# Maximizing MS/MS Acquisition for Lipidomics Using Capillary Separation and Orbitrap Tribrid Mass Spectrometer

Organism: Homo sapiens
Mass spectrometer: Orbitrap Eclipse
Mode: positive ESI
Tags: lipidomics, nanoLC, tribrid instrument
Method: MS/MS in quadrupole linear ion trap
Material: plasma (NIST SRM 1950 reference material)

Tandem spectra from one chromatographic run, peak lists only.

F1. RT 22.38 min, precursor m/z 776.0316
86.085 7
141.969 4
184.089 100
358.829 4
386.690 7
428.737 10
470.968 11
494.401 14
513.125 4
515.621 3
516.864 5
521.261 5
522.287 35
544.846 11
580.914 6
625.956 4
717.817 7
732.706 4

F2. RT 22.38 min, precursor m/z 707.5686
86.109 7
95.102 2
102.103 3
123.125 3
124.921 3
169.122 6
184.083 100
185.046 18
186.133 17
187.158 2
227.150 2
264.193 3
283.207 2
340.330 57
540.426 3
596.248 3
651.029 2

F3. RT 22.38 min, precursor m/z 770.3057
70.930 7
81.011 7
86.089 13
97.108 11
104.039 6
109.043 6
146.862 10
184.078 100
185.129 7
314.343 97
328.361 14
377.372 10
470.124 9
504.164 6
565.407 5
587.445 55
588.171 5
711.541 24

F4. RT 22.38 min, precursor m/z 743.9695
82.954 24
184.047 92
240.164 36
412.696 23
427.447 20
427.795 20
454.903 38
469.890 23
490.006 79
496.722 23
497.057 21
511.835 30
512.172 22
525.892 30
538.959 100
578.655 21
620.895 70
700.315 20

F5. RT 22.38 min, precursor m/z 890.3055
83.020 24
126.013 14
146.935 14
184.064 22
210.229 33
243.017 12
268.308 47
368.052 12
439.666 18
589.738 33
590.145 100
591.374 15
634.002 37
707.153 15
796.254 15
805.408 22
828.303 15
872.406 46

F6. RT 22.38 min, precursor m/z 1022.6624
127.098 4
184.816 6
241.212 4
250.157 22
256.279 6
262.293 100
264.287 9
280.308 11
300.082 5
468.401 6
471.348 5
500.591 15
518.452 16
518.797 26
644.166 4
882.478 5
916.616 5
1004.558 13

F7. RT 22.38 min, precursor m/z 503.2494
148.978 6
165.128 5
255.906 11
269.889 9
271.219 10
272.155 7
300.100 6
337.057 28
338.071 72
340.034 28
352.943 5
354.084 23
419.214 14
420.121 100
421.120 15
422.127 50
445.241 12
448.403 10

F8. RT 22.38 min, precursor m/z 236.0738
55.923 6
57.034 35
58.064 9
59.004 6
76.976 11
95.008 45
104.088 12
105.007 12
107.109 4
133.043 6
135.139 6
140.998 55
171.055 4
176.002 3
179.167 8
180.104 40
208.196 5
219.005 100

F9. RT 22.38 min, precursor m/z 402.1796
99.090 59
100.108 23
148.989 27
149.960 16
167.086 31
171.126 16
221.021 35
222.136 58
225.040 89
226.035 88
239.179 70
240.032 73
255.013 34
269.012 17
295.154 27
296.055 100
300.013 47
347.059 20

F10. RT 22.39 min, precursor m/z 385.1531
72.999 23
91.021 31
149.065 28
166.984 24
221.040 26
221.928 15
223.044 38
225.065 68
226.086 30
227.068 100
229.020 19
238.858 14
239.184 13
241.031 36
297.020 15
299.007 23
301.059 33
331.142 49

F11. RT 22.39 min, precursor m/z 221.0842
44.964 4
57.012 7
68.944 4
73.081 26
75.034 8
81.045 3
91.025 23
92.002 4
93.080 12
107.027 4
109.077 4
121.093 5
123.083 4
135.031 4
149.013 100
177.072 9
208.966 9
211.016 3

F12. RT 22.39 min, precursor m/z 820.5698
86.095 9
147.007 5
184.031 100
221.995 3
339.202 2
353.924 2
489.063 3
489.471 4
494.564 2
564.142 3
564.521 3
637.182 2
637.546 78
761.446 14
761.773 9

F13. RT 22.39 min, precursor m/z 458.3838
56.934 7
70.941 6
89.105 8
109.059 28
127.086 100
133.125 9
153.017 17
165.117 8
181.094 27
184.864 6
199.118 21
202.105 7
203.132 52
209.064 7
291.158 8
308.379 45
315.163 24
402.340 14

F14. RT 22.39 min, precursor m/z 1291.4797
104.141 14
504.734 18
574.850 39
585.946 9
588.751 9
589.153 47
589.834 21
607.934 12
615.966 25
616.975 62
647.956 20
648.961 100
666.892 9
674.892 32
675.787 54
676.116 48
676.448 36
800.196 12

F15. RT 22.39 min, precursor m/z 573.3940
74.035 4
81.106 3
133.018 3
184.006 5
285.029 9
286.298 3
314.121 4
321.141 4
377.203 24
405.209 2
433.313 100
461.284 2
489.321 28
499.385 3
517.360 7
555.536 4
556.385 4

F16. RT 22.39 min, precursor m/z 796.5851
86.059 5
184.039 100
304.055 2
612.574 3
613.514 13
737.429 7

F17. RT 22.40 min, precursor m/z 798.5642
86.099 8
104.127 16
146.898 5
184.025 49
185.026 9
206.052 5
289.952 3
306.001 100
482.077 2
512.476 4
614.706 36
620.496 13
679.411 2
738.479 16

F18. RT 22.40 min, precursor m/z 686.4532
73.016 14
130.139 18
149.027 20
151.185 17
184.028 59
195.031 44
225.092 13
284.980 17
299.078 23
355.053 53
355.778 13
357.043 35
358.728 13
359.247 16
360.946 23
428.984 15
431.088 21
571.579 100

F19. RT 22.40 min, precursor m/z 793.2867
86.017 13
147.001 10
184.018 39
185.046 6
441.311 4
493.334 5
521.231 4
521.592 4
611.081 3
611.491 100
611.932 5
648.661 4
667.465 2
669.313 2
670.518 38
726.603 2
735.565 57

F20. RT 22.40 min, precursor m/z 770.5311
68.977 3
84.979 3
86.115 9
95.112 4
97.045 5
109.071 3
146.877 8
184.101 100
185.074 10
185.932 3
267.251 4
314.307 66
439.177 5
565.504 5
587.503 36
587.979 3
711.481 21
752.390 5

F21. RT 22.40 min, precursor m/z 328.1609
56.955 41
57.976 9
67.010 5
70.981 7
73.032 8
76.027 9
85.033 9
91.018 6
98.989 16
109.113 8
127.129 10
128.139 6
154.044 5
221.006 73
225.122 32
234.046 5
239.029 100
293.070 6

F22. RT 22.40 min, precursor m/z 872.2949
73.950 5
83.076 16
84.967 5
96.990 19
104.072 5
111.111 5
125.991 7
168.182 6
183.978 6
294.269 11
540.704 5
565.053 5
589.958 100
620.564 19
634.024 25
746.167 5
774.390 5
813.453 7

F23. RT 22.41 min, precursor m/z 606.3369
61.991 2
314.284 42
315.237 100

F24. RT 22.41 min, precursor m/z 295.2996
57.055 11
68.987 2
72.986 22
81.056 2
91.034 24
95.114 3
109.097 2
137.124 2
169.130 2
221.098 3
225.033 100
226.944 16
249.190 2

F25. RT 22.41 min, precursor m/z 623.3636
95.038 2
184.008 3
314.371 100
511.260 6
567.430 6
606.380 33

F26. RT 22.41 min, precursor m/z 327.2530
56.986 100
66.962 9
83.003 3
85.116 2
95.033 4
98.929 29
109.142 19
123.089 2
127.148 46
147.037 2
152.938 5
175.021 5
183.070 2
215.100 3
229.208 2
232.987 9
251.211 2

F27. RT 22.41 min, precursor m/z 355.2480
54.997 2
56.999 100
67.075 12
69.007 4
71.038 32
72.988 19
81.082 23
83.082 3
85.058 21
91.080 15
95.072 28
123.079 2
127.082 43
137.109 7
155.126 27
248.973 2
268.875 2
284.945 33

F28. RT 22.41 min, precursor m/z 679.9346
86.056 35
87.017 18
183.953 100
184.994 78
186.086 67
187.105 13
359.660 14
386.894 22
387.787 26
402.664 13
403.026 20
429.230 12
429.662 22
471.991 31
512.720 13
513.948 29
529.292 13
555.917 40

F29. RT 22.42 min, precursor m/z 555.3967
443.303 23
499.406 100

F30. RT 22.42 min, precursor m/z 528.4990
80.966 3
85.047 7
86.080 4
102.111 100
104.073 53
124.934 3
133.071 5
183.965 68
262.054 5
273.187 4
345.063 3
387.217 3
416.099 6
457.400 4
468.157 3
472.347 10
475.676 3
510.455 11

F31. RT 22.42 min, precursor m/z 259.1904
54.931 48
57.025 47
68.978 49
81.012 53
95.055 53
100.968 45
108.979 71
110.949 83
122.931 100
129.103 62
133.060 91
135.085 75
147.029 46
163.113 47
175.197 46
185.096 44
231.248 47
241.115 93

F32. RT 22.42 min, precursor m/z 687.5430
85.995 6
184.042 100
185.135 14
236.213 7
264.294 4
313.361 2
490.462 3

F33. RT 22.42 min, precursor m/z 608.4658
71.096 2
86.120 3
104.101 21
148.928 2
184.025 31
226.196 3
295.347 2
314.244 15
315.312 64
316.371 100
496.159 2
552.491 2
590.519 10
608.465 47

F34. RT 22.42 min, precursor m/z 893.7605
150.940 9
359.232 11
429.351 71
430.011 8
447.370 100
461.289 8
469.217 9
469.773 8
604.506 8
679.471 8
681.468 10
687.620 22
692.980 8
698.536 8
705.334 8
710.425 21
729.521 12
817.490 15

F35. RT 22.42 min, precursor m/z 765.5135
86.025 10
146.944 14
184.008 100
185.100 13
465.181 4
514.458 20
560.343 5
560.744 7
581.462 5
581.782 4
582.533 56
638.480 22
641.422 5
697.633 18
705.641 6
706.132 3
706.524 21
707.062 3

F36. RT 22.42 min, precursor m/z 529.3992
86.108 6
102.119 3
104.106 71
184.138 100
257.996 2
346.323 4
417.267 30
473.325 21
511.431 21

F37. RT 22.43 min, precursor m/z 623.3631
73.086 8
91.068 6
149.029 22
166.947 17
221.015 60
225.037 67
227.034 11
239.022 100
281.040 7
295.050 57
299.060 40
313.104 14
314.341 36
326.281 5
355.029 7
369.122 30
512.250 6
607.337 45

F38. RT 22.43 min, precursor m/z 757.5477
183.964 100
185.027 46
186.019 30
186.994 4
574.504 3
638.546 2
698.657 2

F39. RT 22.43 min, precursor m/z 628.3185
149.030 33
181.965 91
223.123 49
224.086 29
225.069 60
227.048 36
239.077 56
240.076 29
241.039 63
284.913 29
297.037 34
298.940 36
355.046 100
356.102 39
357.042 86
371.221 38
372.070 27
373.039 30

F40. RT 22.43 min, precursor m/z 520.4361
59.982 3
74.018 11
86.117 7
104.114 66
158.977 3
165.087 4
184.107 100
252.271 10
256.233 3
264.270 81
282.318 17
337.182 2
383.245 4
429.419 17
502.397 20

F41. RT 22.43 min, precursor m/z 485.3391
123.081 4
142.047 4
174.121 3
184.079 4
202.017 5
255.041 4
269.013 4
271.001 3
284.923 2
337.076 11
338.964 2
353.038 3
373.182 10
419.191 5
421.060 4
429.254 38
467.298 3
485.342 100

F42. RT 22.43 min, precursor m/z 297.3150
54.911 29
56.976 37
69.081 28
71.049 23
72.961 22
81.029 21
83.023 22
85.087 13
90.954 27
95.053 12
111.073 11
133.034 16
225.099 32
225.976 20
227.047 100
229.090 14
279.131 13
283.012 15

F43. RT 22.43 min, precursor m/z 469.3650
69.043 4
71.039 4
95.018 4
97.106 5
102.065 5
165.025 9
177.066 5
187.099 6
191.000 4
205.108 8
207.087 100
233.151 4
247.151 43
393.133 4
401.825 4
415.086 8
429.321 7
453.388 8

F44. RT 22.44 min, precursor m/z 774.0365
184.063 100
221.101 22
239.214 22
267.134 21
298.913 29
424.737 30
466.817 23
470.756 18
481.818 34
508.775 41
509.110 39
512.785 29
524.904 18
540.645 19
540.997 21
576.966 30
604.147 24
713.923 55

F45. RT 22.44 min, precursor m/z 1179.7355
104.143 9
250.187 12
256.092 15
264.224 30
274.199 14
418.175 7
474.859 8
514.711 9
517.426 12
528.489 48
530.362 9
530.665 15
546.488 100
643.792 8
708.672 19
742.588 10
776.723 8
870.647 9

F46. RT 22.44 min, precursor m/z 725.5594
184.037 100
264.185 3
401.149 2
469.300 2
541.766 2
542.450 11
613.395 2
652.370 4
666.480 8

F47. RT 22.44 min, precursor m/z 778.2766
70.949 8
85.065 4
86.040 14
104.012 10
147.030 5
184.093 100
184.988 14
257.204 3
440.949 10
441.792 4
442.203 6
495.056 3
521.109 4
594.453 4
595.473 5
596.507 17
719.592 4
720.474 7

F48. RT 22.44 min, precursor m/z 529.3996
86.035 4
104.124 76
105.113 24
127.023 2
184.011 100
185.012 25
258.012 2
258.325 3
369.397 30
417.205 10
418.251 34
431.372 3
473.346 3
474.325 21
474.764 3
495.319 2
511.915 2
512.362 25

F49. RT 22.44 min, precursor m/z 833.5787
183.951 100
185.040 28
186.065 16
187.138 3
551.460 4

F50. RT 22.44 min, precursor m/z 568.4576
102.114 2
104.036 5
123.111 21
184.050 8
311.291 14
328.383 4
368.426 100
394.392 3
450.422 2
512.355 9

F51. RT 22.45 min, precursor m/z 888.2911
80.963 10
83.021 7
85.061 5
95.100 23
97.072 6
109.057 16
123.097 7
128.105 4
165.055 3
183.124 27
262.086 5
266.328 3
267.314 41
284.301 4
292.178 10
310.307 100
328.166 3
442.264 4

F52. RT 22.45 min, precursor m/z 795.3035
71.090 19
85.056 32
86.004 75
86.987 16
104.114 25
146.905 25
184.033 84
184.980 21
303.926 36
440.970 37
459.209 25
519.787 19
563.788 20
612.585 100
671.468 80
727.713 40
736.429 57
751.471 14

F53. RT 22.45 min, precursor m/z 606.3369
104.094 14
149.060 4
167.090 3
184.136 21
225.036 3
239.040 4
314.362 11
315.320 75
315.977 3
316.375 100
316.976 3
465.053 2
496.452 4
521.398 4
552.218 3
590.324 3
590.681 3

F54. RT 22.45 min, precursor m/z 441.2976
57.017 11
95.128 19
99.122 100
100.074 34
123.053 16
159.018 13
160.084 14
166.005 10
216.155 19
284.829 10
313.034 12
316.341 11
335.156 14
340.349 15
353.122 34
382.275 13
392.220 10
424.346 20

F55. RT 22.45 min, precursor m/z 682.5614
119.061 3
184.027 4
252.264 6
253.153 6
264.222 100
265.262 81
282.320 6
283.311 5
491.382 2
491.772 3
502.563 2
503.554 13
505.579 9
520.539 3
521.546 10
571.354 5
627.483 6

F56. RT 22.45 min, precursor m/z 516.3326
56.929 3
81.064 2
95.059 2
109.086 3
127.088 18
155.096 8
327.314 55
355.306 100

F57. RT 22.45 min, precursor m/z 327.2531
56.935 68
57.976 17
66.984 9
69.062 11
73.072 9
91.083 10
99.002 18
109.024 11
110.068 9
123.050 7
127.126 15
128.118 16
221.035 75
224.967 37
230.070 7
239.026 100
251.028 7
282.140 7

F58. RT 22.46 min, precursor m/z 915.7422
191.038 6
202.020 7
247.194 5
260.943 11
280.007 13
342.957 5
469.427 78
470.460 100
471.079 14
471.468 61
540.566 6
593.472 5
594.580 14
715.618 10
718.925 5
733.814 7
779.518 6
811.667 6

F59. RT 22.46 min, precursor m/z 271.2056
56.981 91
71.044 41
81.110 41
85.109 29
88.027 69
99.042 48
109.107 56
130.113 53
135.024 30
142.111 100
146.891 47
159.060 48
187.165 44
197.168 34
211.259 30
228.821 96
229.210 92
253.241 48

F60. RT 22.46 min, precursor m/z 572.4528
68.970 20
71.074 40
74.050 87
81.028 54
91.062 27
95.034 42
97.027 44
105.029 21
108.983 37
125.043 21
133.074 24
184.119 24
203.144 29
285.276 100
286.246 70
313.294 22
470.434 39
513.284 22

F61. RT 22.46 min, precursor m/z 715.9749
356.743 27
384.701 89
399.754 36
400.719 16
426.794 83
441.790 35
468.911 67
483.946 34
510.962 100
514.821 33
515.718 10
542.724 15
543.063 14
563.872 13
565.045 17
578.955 49
591.938 16
605.973 38

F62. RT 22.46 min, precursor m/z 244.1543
55.003 84
57.895 4
72.969 31
83.088 100
84.993 7
103.043 2
112.034 5
130.001 3
131.967 6
139.031 2
157.929 4
159.946 39
162.119 3
163.098 4
187.911 5
213.943 2
215.955 17
226.174 6

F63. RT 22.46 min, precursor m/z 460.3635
56.897 14
71.072 16
73.080 11
85.080 18
109.037 10
149.013 26
150.992 25
158.954 44
160.111 17
166.995 25
195.042 100
223.167 14
225.083 21
227.006 22
239.131 10
240.992 18
301.038 20
384.309 63

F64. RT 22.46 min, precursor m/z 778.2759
70.985 15
86.002 31
95.042 5
104.063 14
146.950 20
184.134 100
256.323 7
394.895 4
440.977 37
512.991 4
519.957 10
573.488 11
593.568 9
594.518 26
595.506 94
717.801 4
718.504 5
719.523 37

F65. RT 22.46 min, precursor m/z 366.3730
57.002 62
68.994 48
70.999 27
81.062 45
86.038 19
97.055 100
101.009 20
109.144 35
111.034 47
114.109 22
122.990 21
128.092 22
135.016 41
142.033 23
149.074 22
331.313 45
349.280 39
349.657 19

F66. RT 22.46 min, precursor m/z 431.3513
56.973 7
68.964 6
71.105 7
85.014 7
111.078 5
119.131 100
129.051 5
135.069 38
147.150 5
151.067 6
165.017 11
166.096 14
167.004 41
168.043 18
179.133 5
207.032 7
208.128 6
414.350 4

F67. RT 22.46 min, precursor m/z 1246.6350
180.943 11
389.255 6
469.373 100
469.849 32
530.766 9
545.339 6
547.604 8
556.044 8
582.408 14
586.230 11
593.650 20
626.555 7
669.459 11
692.207 6
778.238 8
783.886 6
852.663 11
875.105 11

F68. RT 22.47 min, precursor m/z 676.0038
85.992 6
184.092 100
184.996 8
355.817 11
383.807 25
398.738 7
399.118 4
399.679 5
425.713 27
440.855 5
467.884 18
468.273 5
483.106 6
483.669 5
509.946 20
524.949 10
552.000 37
584.007 4

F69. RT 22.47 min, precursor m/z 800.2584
80.986 11
86.100 5
123.966 23
124.929 4
146.924 4
184.108 100
185.018 9
185.943 7
222.192 7
249.035 6
354.109 4
556.048 9
557.110 18
557.914 9
587.014 5
617.561 5
618.373 13
717.452 4

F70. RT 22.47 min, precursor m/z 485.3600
97.992 4
102.079 5
133.112 4
142.021 7
165.104 4
174.127 4
184.213 8
202.140 8
271.105 4
312.284 4
337.006 15
373.143 22
385.417 5
414.173 4
418.924 4
429.273 100
429.892 5
467.410 9

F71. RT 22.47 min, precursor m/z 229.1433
57.011 9
66.978 7
69.050 34
80.945 8
83.014 7
88.116 7
94.984 13
96.983 5
100.121 100
105.029 6
108.050 22
109.111 8
111.086 5
114.045 18
115.002 16
145.007 9
150.951 9
210.979 6

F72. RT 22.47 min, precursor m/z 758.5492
86.010 4
184.039 100
185.021 16
185.997 15
187.001 3
236.123 2
298.829 2
339.294 5
603.613 9
758.540 7

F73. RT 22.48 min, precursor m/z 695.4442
183.961 10
363.204 12
387.115 12
415.232 10
441.177 24
443.340 19
469.238 20
471.153 61
481.187 9
483.224 11
485.248 27
499.284 37
525.201 14
527.202 30
555.338 12
583.315 31
636.501 11
639.406 100

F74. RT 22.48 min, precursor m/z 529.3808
86.064 5
104.099 73
184.082 100
258.101 2
361.240 6
417.316 72
473.322 46
511.438 17
